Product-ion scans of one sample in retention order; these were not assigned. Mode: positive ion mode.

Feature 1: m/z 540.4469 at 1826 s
Mass                      Relative intensity [%]
101.056                   38
117.090                   5
133.084                   12
283.171                   6
285.280                   21
286.278                   4
327.199                   43
328.206                   6
329.305                   15
330.309                   4
435.366                   6
436.370                   3
479.399                   7
523.418                   100
524.423                   33
525.421                   8
538.590                   15
540.445                   21

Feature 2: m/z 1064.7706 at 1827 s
Mass                      Relative intensity [%]
101.056                   72
102.059                   6
117.097                   2
391.264                   2
1047.754                  2
1064.760                  100

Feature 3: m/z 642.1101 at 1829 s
Mass                      Relative intensity [%]
117.085                   15
133.081                   32
265.169                   14
283.262                   57
284.264                   19
301.270                   13
309.187                   21
313.309                   32
314.326                   10
353.219                   14
357.333                   24
397.245                   15
441.265                   13
459.277                   9
547.320                   12
625.488                   16
639.417                   15
640.583                   100

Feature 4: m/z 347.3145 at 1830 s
Mass                      Relative intensity [%]
101.054                   37
102.059                   37
107.075                   66
108.038                   41
109.026                   40
109.102                   44
120.047                   53
269.237                   41
275.196                   43
279.216                   42
299.229                   44
304.258                   48
319.295                   50
327.187                   45
329.329                   68
330.281                   45
331.272                   43
345.254                   100

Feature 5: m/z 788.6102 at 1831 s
Mass                      Relative intensity [%]
98.065                    4
107.079                   4
109.112                   4
117.094                   6
289.236                   6
291.226                   6
339.290                   5
341.272                   5
405.315                   4
523.487                   7
543.286                   4
577.277                   4
591.350                   4
603.534                   100
771.571                   8
772.596                   4
773.568                   6
788.604                   96

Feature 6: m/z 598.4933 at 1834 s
Mass                      Relative intensity [%]
95.080                    6
279.180                   8
301.271                   100
302.274                   26
309.269                   10
310.287                   7
389.330                   8
407.329                   19
408.342                   6
415.250                   7
447.370                   17
523.404                   8
580.399                   9
581.465                   28
582.454                   12
583.469                   11
584.447                   6
596.514                   7

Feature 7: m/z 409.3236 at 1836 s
Mass                      Relative intensity [%]
133.084                   2
195.128                   1
285.273                   1
375.313                   1
391.125                   1
391.340                   23
392.344                   4
393.346                   1
407.189                   1
407.290                   1
409.327                   100

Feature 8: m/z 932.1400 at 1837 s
Mass                      Relative intensity [%]
87.037                    3
133.086                   8
283.262                   100
284.267                   7
321.178                   3
366.261                   3
427.314                   3
451.296                   3
463.378                   3
478.391                   3
481.446                   3
482.245                   2
548.343                   2
549.277                   3
613.349                   3
623.604                   3
917.628                   7
918.654                   4

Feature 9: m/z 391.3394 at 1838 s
Mass                      Relative intensity [%]
87.060                    35
89.052                    37
115.074                   33
121.016                   31
121.093                   26
122.061                   54
150.055                   24
151.128                   29
174.023                   29
271.059                   32
281.196                   33
306.176                   27
315.201                   33
347.236                   25
355.229                   41
377.313                   41
388.213                   40
389.291                   100

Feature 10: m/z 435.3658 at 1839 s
Mass                      Relative intensity [%]
95.084                    24
97.058                    44
107.079                   30
277.207                   48
278.219                   97
366.312                   23
366.371                   29
375.319                   68
380.333                   30
385.305                   100
391.330                   34
393.286                   26
399.313                   26
403.303                   100
415.272                   27
419.364                   38
421.345                   25
433.346                   26

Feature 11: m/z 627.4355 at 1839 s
Mass                      Relative intensity [%]
115.074                   25
117.091                   100
133.083                   100
265.166                   26
291.212                   49
309.194                   34
313.308                   65
341.777                   26
349.257                   34
353.217                   26
357.334                   60
397.232                   26
407.300                   56
411.358                   54
415.253                   30
429.368                   48
441.275                   25
465.342                   26

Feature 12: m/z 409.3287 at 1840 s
Mass                      Relative intensity [%]
107.069                   5
133.085                   19
285.278                   6
347.307                   2
391.340                   100
392.343                   20
393.339                   3
409.325                   72

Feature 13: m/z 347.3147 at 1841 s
Mass                      Relative intensity [%]
105.065                   18
107.061                   10
109.096                   18
111.080                   4
133.076                   100
151.110                   23
158.060                   19
273.195                   20
277.234                   21
303.286                   18
313.238                   24
316.253                   21
316.984                   4
327.066                   6
327.252                   21
331.726                   7
332.873                   11
345.107                   18

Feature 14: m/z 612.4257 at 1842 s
Mass                      Relative intensity [%]
101.056                   36
117.089                   23
133.085                   48
265.162                   20
283.261                   46
299.057                   15
309.190                   22
313.306                   32
321.240                   15
353.219                   19
355.068                   73
356.068                   38
357.064                   31
357.330                   36
397.242                   18
415.244                   17
577.479                   19
610.573                   100

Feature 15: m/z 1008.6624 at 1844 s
Mass                      Relative intensity [%]
326.241                   4
328.189                   12
338.229                   13
339.227                   5
342.206                   5
346.190                   4
356.239                   14
357.247                   5
396.253                   5
441.267                   13
442.275                   5
451.311                   8
455.298                   5
469.326                   9
582.408                   3
671.433                   13
672.436                   7
1008.653                  100

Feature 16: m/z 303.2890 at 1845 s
Mass                      Relative intensity [%]
91.048                    49
102.984                   15
105.067                   100
107.072                   56
130.052                   27
284.293                   7

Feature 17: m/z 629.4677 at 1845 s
Mass                      Relative intensity [%]
115.072                   36
117.091                   100
118.093                   17
233.176                   18
262.199                   21
291.221                   67
325.271                   48
349.257                   39
350.260                   31
353.246                   22
367.276                   17
407.299                   93
408.302                   23
425.324                   20
465.340                   36
469.345                   30
523.378                   33
627.388                   34

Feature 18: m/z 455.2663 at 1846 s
Mass                      Relative intensity [%]
255.097                   1
256.094                   2
267.091                   3
268.099                   5
269.106                   15
270.108                   4
281.103                   2
282.110                   2
283.112                   3
296.104                   1
297.107                   3
311.113                   1
313.093                   4
401.370                   1
419.383                   1
437.256                   10
438.259                   2
455.267                   100

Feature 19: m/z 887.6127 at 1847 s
Mass                      Relative intensity [%]
101.063                   32
131.102                   18
133.088                   21
283.256                   100
313.306                   41
357.322                   22
377.211                   31
418.142                   22
419.229                   22
471.327                   19
487.302                   22
503.336                   22
504.326                   18
529.304                   23
569.313                   21
881.592                   21
882.063                   28
883.566                   19

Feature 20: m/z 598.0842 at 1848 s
Mass                      Relative intensity [%]
113.056                   19
117.093                   15
133.081                   100
265.165                   28
283.262                   47
309.194                   33
313.308                   69
353.213                   46
357.333                   59
377.218                   16
397.246                   18
415.252                   29
441.277                   19
444.336                   17
459.316                   19
485.304                   21
581.468                   19
596.430                   24

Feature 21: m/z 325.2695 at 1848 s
Mass                      Relative intensity [%]
95.084                    1
109.097                   1
115.055                   1
121.024                   1
141.050                   1
239.069                   1
267.163                   1
269.070                   1
270.036                   1
277.281                   1
283.294                   1
284.302                   2
308.267                   1
309.230                   3
309.955                   1
310.221                   13
318.965                   1
325.270                   100

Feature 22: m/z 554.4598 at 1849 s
Mass                      Relative intensity [%]
111.108                   20
131.106                   34
283.268                   86
284.259                   52
301.273                   79
302.274                   14
309.274                   16
313.178                   25
363.312                   38
403.336                   40
455.266                   20
518.359                   16
537.427                   100
538.441                   43
539.416                   19
551.626                   21
552.421                   37
552.612                   25

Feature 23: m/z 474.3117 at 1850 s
Mass                      Relative intensity [%]
107.086                   2
119.079                   2
121.093                   3
130.157                   2
250.061                   2
306.121                   11
362.185                   100
363.187                   26
364.194                   4
418.249                   99
419.249                   21
419.379                   3
439.333                   2
474.311                   34

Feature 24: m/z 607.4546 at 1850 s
Mass                      Relative intensity [%]
101.057                   21
117.091                   97
262.198                   16
283.259                   50
291.216                   73
307.267                   21
309.270                   28
349.254                   57
350.263                   18
355.068                   100
356.069                   15
407.301                   49
408.310                   16
425.309                   14
465.341                   29
523.393                   17
604.423                   15
605.403                   26

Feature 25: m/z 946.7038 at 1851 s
Mass                      Relative intensity [%]
107.085                   68
264.101                   71
290.081                   57
320.736                   68
389.265                   62
465.315                   100
474.315                   91
475.351                   70
476.365                   60
478.248                   62
500.328                   74
512.908                   65
521.351                   77
576.400                   57
602.433                   57
617.496                   95
930.688                   83
931.676                   100

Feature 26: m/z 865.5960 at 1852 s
Mass                      Relative intensity [%]
117.084                   74
133.084                   94
135.084                   40
269.283                   44
276.159                   54
313.306                   100
314.299                   43
362.722                   42
371.247                   50
377.208                   62
391.303                   50
409.321                   49
421.250                   62
640.530                   44
857.558                   63
859.080                   51
859.716                   44
860.595                   47

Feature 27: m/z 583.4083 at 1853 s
Mass                      Relative intensity [%]
117.088                   31
133.086                   100
134.090                   14
177.116                   10
265.160                   23
283.175                   15
309.189                   28
313.304                   52
327.200                   12
353.214                   21
357.335                   36
358.335                   12
371.229                   16
397.240                   18
415.257                   10
441.271                   12
547.331                   10
566.450                   12

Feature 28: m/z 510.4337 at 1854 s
Mass                      Relative intensity [%]
284.326                   2
301.274                   10
302.276                   2
471.346                   3
493.404                   4
508.389                   6
508.578                   100

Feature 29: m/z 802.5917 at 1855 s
Mass                      Relative intensity [%]
117.087                   7
133.084                   4
277.098                   5
283.263                   100
284.265                   17
285.714                   11
308.713                   6
309.231                   4
325.844                   4
364.290                   4
365.309                   4
405.347                   5
427.098                   5
537.478                   5
785.568                   9
786.565                   14
788.521                   5
802.585                   46

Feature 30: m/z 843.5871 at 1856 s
Mass                      Relative intensity [%]
117.094                   33
133.086                   100
283.265                   34
295.689                   57
310.196                   28
313.306                   83
333.187                   32
340.705                   28
342.286                   64
344.249                   37
357.342                   41
358.336                   30
359.335                   36
407.818                   36
683.414                   33
829.592                   28
836.065                   89
836.576                   53

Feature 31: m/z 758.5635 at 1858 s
Mass                      Relative intensity [%]
279.200                   2
283.261                   100
284.267                   17
285.274                   3
287.105                   2
328.250                   2
411.359                   4
431.105                   3
444.830                   3
455.376                   2
459.354                   4
524.501                   2
532.341                   2
638.340                   2
740.541                   3
741.532                   23
742.540                   13
758.557                   67

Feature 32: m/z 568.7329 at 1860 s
Mass                      Relative intensity [%]
102.121                   4
121.096                   4
133.079                   9
177.091                   3
265.141                   4
279.112                   4
298.348                   5
313.285                   4
342.184                   4
344.163                   4
371.218                   9
395.214                   3
485.322                   6
487.383                   4
516.456                   4
553.426                   6
566.020                   4
566.616                   100

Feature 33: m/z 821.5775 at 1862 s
Mass                      Relative intensity [%]
115.068                   47
133.082                   78
274.178                   29
313.302                   57
314.308                   33
328.191                   30
339.701                   28
341.775                   47
342.268                   30
353.198                   37
357.328                   100
361.226                   32
445.395                   33
485.370                   27
626.563                   29
640.499                   28
813.565                   76
814.123                   38

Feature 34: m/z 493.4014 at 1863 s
Mass                      Relative intensity [%]
95.084                    28
96.086                    26
107.049                   33
125.062                   26
283.255                   66
286.272                   34
289.213                   27
298.330                   32
308.226                   26
310.279                   33
322.232                   29
399.389                   34
413.328                   45
418.320                   54
441.330                   64
459.343                   100
460.359                   68
477.363                   55

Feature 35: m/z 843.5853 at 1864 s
Mass                      Relative intensity [%]
117.084                   33
133.084                   59
274.189                   13
295.692                   15
313.295                   20
341.780                   20
342.289                   14
344.254                   21
353.216                   13
357.330                   32
361.716                   13
364.288                   15
450.289                   13
463.380                   21
485.303                   16
835.569                   52
836.071                   44
843.595                   100

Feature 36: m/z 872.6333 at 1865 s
Mass                      Relative intensity [%]
95.084                    12
117.083                   11
184.224                   11
306.683                   13
309.280                   100
310.278                   87
326.267                   13
369.192                   9
402.795                   15
412.293                   10
444.206                   14
465.267                   12
494.282                   10
563.537                   10
663.405                   9
856.603                   27
857.593                   23
872.631                   10

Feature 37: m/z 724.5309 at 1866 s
Mass                      Relative intensity [%]
117.089                   100
291.212                   22
299.740                   25
317.223                   28
349.257                   17
350.268                   22
357.801                   26
389.269                   19
407.297                   39
411.356                   18
465.348                   42
537.486                   30
540.388                   20
551.485                   20
581.439                   17
721.617                   37
722.502                   44
724.531                   63

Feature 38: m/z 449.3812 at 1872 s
Mass                      Relative intensity [%]
95.082                    45
105.068                   43
107.081                   44
130.064                   29
133.103                   32
257.249                   32
278.102                   27
283.265                   32
309.296                   28
353.272                   35
415.310                   48
421.317                   37
429.345                   69
430.296                   28
431.367                   27
435.052                   27
435.363                   43
447.332                   100

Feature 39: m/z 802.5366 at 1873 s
Mass                      Relative intensity [%]
133.081                   17
270.702                   10
276.160                   20
298.170                   17
313.315                   18
320.184                   15
322.230                   13
327.197                   11
336.747                   34
344.258                   16
377.220                   14
529.376                   10
793.524                   10
794.025                   14
794.523                   22
795.023                   25
795.536                   11
802.546                   100

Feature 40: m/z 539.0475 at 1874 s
Mass                      Relative intensity [%]
89.053                    23
117.085                   18
133.084                   91
265.159                   16
270.314                   17
283.177                   27
283.267                   30
309.192                   31
327.198                   34
357.347                   18
371.222                   17
377.221                   23
397.242                   24
459.296                   15
522.371                   53
523.359                   22
536.598                   100
537.369                   18

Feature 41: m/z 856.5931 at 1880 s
Mass                      Relative intensity [%]
102.069                   38
109.106                   34
113.060                   46
133.080                   100
311.291                   43
328.746                   33
349.197                   45
391.190                   45
423.293                   63
423.432                   36
425.302                   67
647.496                   41
756.624                   38
765.766                   52
777.525                   53
778.520                   38
848.574                   43
849.073                   35

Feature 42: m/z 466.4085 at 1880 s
Mass                      Relative intensity [%]
89.050                    5
97.092                    7
107.092                   5
111.113                   5
117.079                   5
131.101                   12
257.249                   7
295.234                   5
315.290                   100
316.290                   18
317.294                   9
373.330                   9
374.333                   6
447.331                   6
448.344                   5
449.376                   40
450.373                   8
464.332                   6

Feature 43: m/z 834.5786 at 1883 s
Mass                      Relative intensity [%]
97.091                    30
111.111                   19
117.100                   25
133.086                   65
295.680                   23
309.194                   25
313.211                   22
339.315                   21
376.806                   20
383.732                   24
384.367                   30
418.145                   19
755.515                   75
756.020                   36
826.048                   20
826.558                   46
827.072                   36
834.578                   100

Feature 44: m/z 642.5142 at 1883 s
Mass                      Relative intensity [%]
117.092                   3
291.221                   1
292.800                   2
301.273                   6
302.280                   2
309.185                   2
315.238                   1
345.293                   1
415.245                   2
425.323                   1
477.362                   1
495.385                   2
535.409                   1
625.504                   1
626.509                   2
627.474                   1
640.536                   2
642.510                   100

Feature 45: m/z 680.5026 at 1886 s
Mass                      Relative intensity [%]
101.054                   15
115.074                   20
117.095                   66
118.090                   22
262.190                   22
270.715                   14
291.212                   100
292.207                   16
349.259                   67
407.298                   44
408.303                   28
465.347                   25
466.340                   21
581.428                   24
598.452                   22
664.502                   17
665.503                   15
678.475                   47

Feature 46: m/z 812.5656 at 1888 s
Mass                      Relative intensity [%]
97.097                    18
117.088                   21
133.084                   21
295.689                   28
339.326                   17
383.344                   38
443.326                   14
725.016                   15
725.483                   13
733.511                   51
734.023                   18
734.532                   13
804.021                   14
804.550                   42
805.060                   36
805.568                   15
806.539                   14
812.560                   100

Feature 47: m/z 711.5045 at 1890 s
Mass                      Relative intensity [%]
117.090                   15
133.085                   53
177.111                   7
265.162                   9
295.691                   7
309.190                   8
313.308                   24
341.776                   12
342.274                   8
357.334                   20
363.790                   11
385.798                   7
590.865                   12
591.368                   8
702.989                   43
703.491                   34
703.994                   17
711.501                   100

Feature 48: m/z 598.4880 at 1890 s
Mass                      Relative intensity [%]
117.086                   3
301.274                   11
302.274                   3
323.203                   2
345.301                   2
372.229                   2
433.342                   2
451.352                   2
459.314                   3
460.339                   3
491.401                   2
492.390                   2
566.445                   2
581.452                   3
582.453                   2
584.463                   3
596.375                   2
598.486                   100

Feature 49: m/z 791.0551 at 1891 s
Mass                      Relative intensity [%]
109.097                   8
131.074                   5
133.087                   26
265.175                   6
309.185                   6
339.309                   8
383.350                   13
398.810                   7
485.297                   6
603.532                   100
604.531                   45
605.527                   6
711.496                   14
712.006                   11
782.053                   7
782.546                   18
783.025                   8
783.532                   7

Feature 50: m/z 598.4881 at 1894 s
Mass                      Relative intensity [%]
111.117                   1
117.089                   2
257.243                   2
301.274                   10
302.278                   3
323.207                   2
345.293                   1
425.326                   1
434.365                   1
451.355                   2
459.320                   1
491.385                   2
492.390                   1
581.443                   1
583.448                   1
584.473                   2
596.386                   1
598.486                   100

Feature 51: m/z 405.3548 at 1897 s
Mass                      Relative intensity [%]
102.057                   27
113.140                   37
135.088                   42
169.191                   20
273.267                   35
281.281                   28
283.277                   40
290.094                   24
290.272                   21
301.258                   33
321.323                   35
327.260                   29
347.321                   26
352.244                   27
368.346                   21
373.109                   21
388.225                   42
403.300                   100

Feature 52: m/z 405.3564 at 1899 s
Mass                      Relative intensity [%]
101.053                   65
111.009                   56
121.099                   65
123.081                   69
132.062                   60
134.099                   81
257.213                   56
263.074                   60
283.274                   73
309.273                   68
326.253                   52
330.295                   56
350.685                   100
358.164                   47
361.239                   58
370.258                   53
387.325                   50
403.342                   73

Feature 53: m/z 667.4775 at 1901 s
Mass                      Relative intensity [%]
101.057                   15
117.088                   24
133.084                   100
265.165                   20
309.192                   20
313.306                   58
314.309                   17
341.774                   20
353.219                   19
357.333                   45
363.788                   15
397.242                   17
546.835                   17
547.337                   14
658.962                   50
659.455                   37
659.964                   20
667.471                   60

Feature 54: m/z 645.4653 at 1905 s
Mass                      Relative intensity [%]
101.056                   100
117.089                   36
133.085                   98
265.167                   27
295.687                   20
309.188                   43
313.307                   76
314.310                   23
341.773                   25
353.218                   32
357.334                   48
363.787                   18
397.242                   24
516.312                   17
524.819                   20
636.955                   35
637.445                   32
645.464                   44

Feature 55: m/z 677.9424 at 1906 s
Mass                      Relative intensity [%]
133.088                   15
262.133                   47
284.140                   44
285.137                   12
291.211                   21
306.164                   13
309.187                   18
313.308                   36
352.242                   33
352.745                   13
353.215                   14
357.334                   30
374.243                   16
435.203                   14
663.453                   14
669.426                   26
669.920                   22
677.939                   100

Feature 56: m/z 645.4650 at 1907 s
Mass                      Relative intensity [%]
89.055                    10
101.056                   11
117.089                   28
133.085                   100
177.117                   9
265.162                   16
309.190                   18
313.309                   36
314.310                   10
341.775                   14
353.216                   14
357.335                   32
397.242                   15
524.823                   12
636.947                   32
637.450                   23
637.955                   9
645.463                   29

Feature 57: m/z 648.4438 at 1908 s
Mass                      Relative intensity [%]
89.054                    7
117.089                   19
133.084                   100
134.088                   8
177.115                   17
265.165                   8
309.190                   8
313.306                   18
353.217                   7
357.334                   16
397.246                   7
636.952                   9
637.451                   18
637.955                   7
645.464                   9
645.963                   16
646.464                   7
648.442                   10

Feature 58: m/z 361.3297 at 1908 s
Mass                      Relative intensity [%]
105.080                   19
108.052                   31
116.049                   40
130.057                   25
131.103                   15
147.106                   18
268.186                   17
304.273                   15
306.318                   16
307.255                   21
312.229                   41
315.301                   27
330.238                   100
342.262                   18
343.201                   20
343.381                   18
347.310                   40
359.257                   22

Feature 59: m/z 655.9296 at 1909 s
Mass                      Relative intensity [%]
117.090                   95
133.085                   44
262.131                   76
271.256                   32
284.142                   33
291.213                   58
309.266                   32
313.308                   59
315.293                   35
349.255                   37
352.236                   33
353.237                   26
357.334                   48
397.244                   28
407.302                   44
465.361                   41
639.419                   29
655.925                   100

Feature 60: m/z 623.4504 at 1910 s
Mass                      Relative intensity [%]
101.056                   41
117.088                   38
133.084                   100
265.163                   32
309.190                   39
313.309                   76
314.313                   26
341.776                   32
353.213                   49
357.335                   65
363.794                   18
397.242                   31
494.298                   18
502.813                   30
503.305                   20
614.937                   31
615.431                   40
623.451                   27

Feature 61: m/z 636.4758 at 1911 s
Mass                      Relative intensity [%]
117.089                   42
262.130                   7
283.261                   100
284.136                   5
284.272                   9
291.215                   34
311.294                   95
312.293                   13
313.301                   7
349.257                   19
369.370                   11
407.295                   22
425.320                   6
465.337                   11
523.378                   8
599.444                   5
619.547                   7
634.437                   6

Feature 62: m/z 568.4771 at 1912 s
Mass                      Relative intensity [%]
98.097                    3
117.085                   8
169.185                   3
301.271                   100
302.277                   25
310.276                   3
319.291                   3
327.191                   3
359.310                   26
360.318                   9
371.234                   13
377.316                   4
417.351                   5
551.443                   29
552.453                   11
553.426                   7
566.421                   6
566.612                   9

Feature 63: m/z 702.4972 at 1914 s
Mass                      Relative intensity [%]
109.101                   16
111.113                   17
117.087                   23
133.084                   47
265.163                   19
309.186                   14
339.322                   27
353.214                   17
383.353                   33
503.302                   14
568.862                   18
683.525                   13
693.982                   45
694.490                   33
694.989                   16
696.457                   17
700.549                   49
702.501                   100

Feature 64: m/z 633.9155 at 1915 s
Mass                      Relative intensity [%]
115.074                   23
117.089                   100
262.137                   26
291.212                   44
309.204                   23
311.318                   24
313.309                   18
349.257                   75
352.236                   26
353.217                   21
357.332                   16
407.295                   63
408.305                   16
465.342                   45
540.400                   16
625.407                   25
629.304                   16
633.922                   24

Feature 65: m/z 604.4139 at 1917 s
Mass                      Relative intensity [%]
117.088                   30
133.084                   100
134.087                   10
177.112                   9
265.165                   15
309.191                   15
313.309                   35
314.314                   10
333.190                   8
353.213                   14
357.332                   26
358.337                   9
377.212                   12
397.241                   14
421.242                   10
441.280                   13
472.295                   9
472.788                   9

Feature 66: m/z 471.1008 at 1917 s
Mass                      Relative intensity [%]
111.109                   2
116.050                   12
172.118                   2
256.086                   2
267.087                   3
268.028                   3
268.110                   3
269.107                   11
286.028                   4
296.115                   2
297.120                   2
309.052                   3
311.110                   2
451.285                   3
452.277                   2
454.329                   2
469.284                   21
471.102                   100

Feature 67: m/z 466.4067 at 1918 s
Mass                      Relative intensity [%]
101.063                   3
111.120                   7
133.085                   17
268.102                   4
269.101                   7
297.133                   3
299.288                   13
332.246                   4
343.317                   3
344.320                   6
361.321                   6
405.348                   8
406.344                   3
447.344                   5
449.385                   100
450.384                   18
451.338                   8
464.407                   4

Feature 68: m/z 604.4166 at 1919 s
Mass                      Relative intensity [%]
89.055                    7
111.113                   8
117.089                   23
131.068                   6
133.084                   100
134.086                   10
177.112                   13
265.166                   9
309.187                   10
313.309                   22
314.315                   7
333.187                   6
353.217                   8
357.336                   15
358.338                   6
377.214                   6
397.244                   6
593.426                   6

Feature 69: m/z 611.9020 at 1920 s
Mass                      Relative intensity [%]
101.057                   18
133.086                   34
262.125                   30
271.261                   37
309.270                   17
310.273                   30
313.306                   43
315.291                   100
316.293                   30
353.211                   31
357.336                   26
397.231                   19
415.249                   23
435.200                   17
441.265                   20
595.472                   54
596.472                   22
611.906                   18

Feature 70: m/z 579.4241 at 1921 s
Mass                      Relative intensity [%]
89.056                    12
117.090                   37
133.085                   100
177.111                   10
265.166                   17
283.180                   9
309.188                   32
313.310                   50
327.201                   12
353.214                   26
357.333                   38
358.336                   16
397.244                   21
441.266                   10
450.273                   16
459.283                   14
503.309                   11
547.331                   13

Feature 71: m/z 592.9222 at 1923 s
Mass                      Relative intensity [%]
101.056                   6
117.102                   4
132.040                   3
133.085                   6
134.085                   3
145.115                   4
283.171                   3
297.277                   100
298.278                   6
309.194                   5
313.300                   8
351.194                   4
357.334                   9
358.355                   3
573.429                   3
576.312                   3
579.437                   15
591.385                   8

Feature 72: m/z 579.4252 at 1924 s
Mass                      Relative intensity [%]
89.055                    9
97.098                    8
117.090                   25
131.067                   9
133.084                   100
134.089                   7
177.111                   10
265.162                   12
309.192                   21
313.311                   36
314.317                   7
353.214                   20
357.333                   27
397.240                   17
441.270                   7
450.269                   13
459.277                   8
547.329                   9

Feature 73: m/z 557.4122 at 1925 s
Mass                      Relative intensity [%]
117.089                   23
133.083                   100
177.113                   18
265.167                   32
283.169                   25
309.190                   32
313.307                   89
314.308                   15
327.203                   23
353.223                   40
357.331                   54
371.225                   20
419.374                   17
503.302                   23
529.322                   16
547.328                   44
554.546                   26
555.539                   18

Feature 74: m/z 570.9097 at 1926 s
Mass                      Relative intensity [%]
93.068                    16
271.261                   100
272.265                   20
301.272                   37
313.295                   24
315.303                   20
316.288                   27
327.197                   20
357.336                   17
359.311                   29
371.224                   55
372.249                   13
397.216                   15
417.344                   18
536.403                   22
551.459                   38
552.445                   32
553.442                   29

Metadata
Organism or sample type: Streptomyces
Instrument: micrOTOF-Q II
Run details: material: bacterial culture extract; insecticidal activity class: C; setting: deep sea; method: C18 reverse phase, ESI positive, micrOTOF-Q II; extract: ethyl acetate; medium: A1 liquid medium
Title: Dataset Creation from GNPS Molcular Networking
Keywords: Marine, Bacteria
